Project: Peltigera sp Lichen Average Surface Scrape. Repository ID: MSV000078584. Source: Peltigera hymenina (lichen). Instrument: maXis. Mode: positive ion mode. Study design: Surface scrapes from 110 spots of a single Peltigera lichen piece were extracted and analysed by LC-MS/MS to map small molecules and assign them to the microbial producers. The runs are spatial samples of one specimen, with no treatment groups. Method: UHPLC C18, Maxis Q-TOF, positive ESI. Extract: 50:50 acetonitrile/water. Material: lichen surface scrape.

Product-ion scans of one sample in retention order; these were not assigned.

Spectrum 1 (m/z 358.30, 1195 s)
358.58/11  358.37/4  358.30/100  358.14/9  356.28/8  348.65/8  340.36/7  311.04/7  296.35/7  195.78/9  195.39/6  176.13/7  168.59/9  113.67/7  67.81/8

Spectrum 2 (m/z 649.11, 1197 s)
649.13/100  647.43/16  646.50/8  629.44/8  605.44/8  603.34/9  592.33/8  583.92/9  509.40/13  467.37/10  430.91/12  408.91/9  290.51/10  265.95/13  242.93/14  226.95/12  226.66/8  158.96/15

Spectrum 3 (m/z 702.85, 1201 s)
701.05/7  700.49/10  634.89/16  622.91/7  566.88/7  499.91/9  498.91/24  430.91/100  372.17/10  362.93/35  301.40/7  294.94/9  289.81/8  278.26/7  228.95/7  226.95/80  158.96/25  75.51/7

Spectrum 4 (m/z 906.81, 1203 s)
906.83/12  906.51/10  904.61/8  770.86/15  702.87/10  636.89/9  634.87/31  498.90/10  483.39/9  441.30/17  430.91/17  362.93/15  294.94/14  265.96/12  227.95/9  226.95/100  158.97/11  115.06/8

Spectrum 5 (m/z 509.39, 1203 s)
509.54/9  509.40/100  507.30/12  507.25/8  491.39/7  474.32/7  454.77/7  441.29/20  409.39/7  389.19/7  299.17/7  282.87/7  271.24/7  256.92/7  194.21/7  163.15/8  145.10/9  142.93/8

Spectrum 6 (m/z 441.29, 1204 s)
441.35/11  441.29/100  439.22/15  438.43/8  438.34/8  438.24/14  437.23/8  419.35/9  412.55/12  390.51/9  371.16/15  316.15/10  305.16/8  258.45/8  245.24/10  238.91/11  158.97/11  137.13/9

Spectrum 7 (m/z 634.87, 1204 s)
633.10/15  631.44/11  566.88/15  498.89/18  431.92/13  430.96/10  430.91/42  383.88/8  362.93/92  297.21/8  264.93/9  228.95/16  228.03/8  227.96/9  226.95/100  158.96/38  156.44/9  62.79/10

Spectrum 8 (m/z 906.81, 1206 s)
906.82/14  838.86/10  770.86/19  702.86/10  634.86/27  566.89/14  509.39/10  498.91/19  487.41/9  364.92/9  362.92/8  351.02/9  312.96/9  294.94/15  226.95/100  200.96/12  189.01/8  158.96/22

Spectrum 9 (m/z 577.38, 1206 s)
577.38/27  566.84/10  559.90/12  540.84/11  510.41/36  509.96/10  509.39/100  506.35/14  484.59/15  421.89/12  378.88/10  374.90/16  347.26/10  226.94/28  191.18/10  158.96/14  149.29/11  110.74/11

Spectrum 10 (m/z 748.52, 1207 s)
748.53/100  743.21/7  736.65/8  717.29/7  604.35/7  550.33/12  509.42/10  493.40/7  405.92/7  379.90/7  371.23/7  277.23/7  265.98/8  264.14/7  242.91/10  218.29/7  155.05/8  127.11/7

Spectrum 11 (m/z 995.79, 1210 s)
995.80/19  954.68/9  511.41/15  510.40/73  509.39/100  504.84/9  504.44/9  446.86/9  441.29/11  424.90/10  408.83/9  391.10/9  357.13/8  336.23/8  288.91/12  261.13/10  165.76/8  158.97/10

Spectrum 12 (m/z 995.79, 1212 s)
995.79/23  969.99/12  958.96/9  842.72/10  749.55/13  687.15/11  511.42/12  510.40/12  509.39/100  482.86/10  474.82/10  409.36/15  381.30/10  350.90/10  335.70/15  226.94/9  107.97/11  52.70/13

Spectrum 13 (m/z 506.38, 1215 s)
506.45/72  504.77/90  504.44/85  495.23/100  487.16/72  464.13/83  462.85/77  441.29/96  410.39/77  409.38/80  372.92/87  348.26/75  225.08/74  221.95/71  217.19/74  214.92/72  105.07/71  75.09/74
